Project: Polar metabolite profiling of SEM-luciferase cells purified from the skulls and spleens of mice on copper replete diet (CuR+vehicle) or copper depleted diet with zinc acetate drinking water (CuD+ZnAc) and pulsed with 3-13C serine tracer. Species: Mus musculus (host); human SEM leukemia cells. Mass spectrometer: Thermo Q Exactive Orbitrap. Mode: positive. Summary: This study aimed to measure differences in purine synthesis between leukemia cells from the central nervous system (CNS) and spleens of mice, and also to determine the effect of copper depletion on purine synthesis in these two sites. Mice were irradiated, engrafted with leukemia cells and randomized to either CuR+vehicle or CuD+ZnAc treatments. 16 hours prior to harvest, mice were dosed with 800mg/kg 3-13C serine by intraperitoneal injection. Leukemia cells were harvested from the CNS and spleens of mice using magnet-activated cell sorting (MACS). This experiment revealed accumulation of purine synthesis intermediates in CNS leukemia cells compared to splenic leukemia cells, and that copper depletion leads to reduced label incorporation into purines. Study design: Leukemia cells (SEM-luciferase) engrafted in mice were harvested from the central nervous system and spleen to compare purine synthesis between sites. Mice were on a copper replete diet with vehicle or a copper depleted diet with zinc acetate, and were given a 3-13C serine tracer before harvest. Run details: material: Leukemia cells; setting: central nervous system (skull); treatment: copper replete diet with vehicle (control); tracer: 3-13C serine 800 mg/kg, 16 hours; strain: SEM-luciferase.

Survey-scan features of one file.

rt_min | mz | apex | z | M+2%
13.59 | 222.036 | 2.0e5 | - | -
13.59 | 425.118 | 2.0e5 | - | -
13.59 | 156.028 | 1.7e5 | - | -
13.61 | 660.138 | 5.4e5 | 1 | -
13.61 | 240.046 | 4.6e5 | - | -
13.61 | 339.087 | 2.6e5 | - | -
13.61 | 463.070 | 2.1e5 | - | -
13.61 | 138.018 | 1.9e5 | - | -
13.61 | 422.013 | 1.1e5 | - | -
13.61 | 415.251 | 1.1e5 | - | -
13.63 | 687.076 | 4.8e5 | - | -
13.63 | 166.049 | 2.6e5 | - | -
13.63 | 152.033 | 1.7e5 | - | -
13.63 | 381.995 | 1.6e5 | - | -
13.63 | 830.560 | 1.5e5 | - | -
13.63 | 682.072 | 1.3e5 | - | -
13.63 | 174.039 | 1.0e5 | - | -
13.63 | 198.075 | 1.0e5 | - | -
13.65 | 555.113 | 2.1e5 | - | -
13.65 | 419.059 | 2.0e5 | - | -
13.65 | 119.085 | 1.9e5 | - | -
13.65 | 476.167 | 1.6e5 | - | -
13.65 | 993.483 | 1.5e5 | - | -
13.65 | 618.165 | 1.4e5 | - | -
13.69 | 715.111 | 2.2e5 | - | -
13.69 | 659.636 | 1.3e5 | - | -
13.69 | 588.097 | 1.2e5 | - | -
13.69 | 857.841 | 1.1e5 | - | -
13.71 | 147.106 | 3.0e5 | - | -
13.71 | 147.120 | 1.5e5 | - | -
13.71 | 659.481 | 1.1e5 | - | -
13.73 | 659.867 | 1.2e5 | - | -
13.73 | 160.075 | 1.2e5 | - | -
13.75 | 779.851 | 3.5e5 | - | -
13.75 | 147.117 | 2.6e5 | - | -
13.75 | 112.075 | 2.0e5 | - | -
13.75 | 952.941 | 1.3e5 | - | -
13.77 | 84.080 | 1.4e6 | 1 | -
13.77 | 714.777 | 9.9e5 | - | -
13.77 | 129.102 | 7.3e5 | - | -
